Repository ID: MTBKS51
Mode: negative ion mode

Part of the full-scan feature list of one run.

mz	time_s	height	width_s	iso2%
968.568	47	3.0e2	2	-
1052.535	47	3.0e2	2	-
1222.452	47	2.5e2	3	-
1136.494	47	2.4e2	2	-
364.870	47	1.2e2	2	-
112.986	47	1.6e2	3	-
214.918	47	7.3e1	3	-
806.602	48	8.7e2	2	-
638.681	48	6.1e2	2	-
890.563	48	5.5e2	2	-
554.720	48	5.0e2	3	-
472.759	48	3.0e2	3	-
130.958	48	2.2e2	4	-
128.957	48	2.4e3	4	-
386.800	48	5.7e2	2	-
728.605	48	4.4e2	2	-
814.568	48	3.1e2	4	-
818.534	48	2.7e2	2	-
388.798	48	2.3e2	2	-
816.565	48	1.2e2	4	-
257.066	49	2.1e2	2	-
888.517	49	8.9e1	3	-
173.102	49	5.4e2	3	-
104.033	49	5.1e2	2	-
131.082	49	1.6e2	5	-
145.059	50	1.2e3	3	-
131.045	50	7.7e2	2	-
127.050	50	1.8e2	2	-
388.771	50	1.1e2	2	-
245.043	51	3.2e2	3	-
504.759	51	2.9e2	3	-
640.691	51	2.4e2	2	-
678.647	51	2.0e2	4	-
542.713	51	1.7e2	3	-
259.024	51	1.3e2	6	-
524.702	51	1.1e2	3	-
162.938	51	9.8e2	2	-
232.894	51	2.5e2	7	-
469.782	51	1.6e2	2	-
350.823	51	1.4e2	4	-
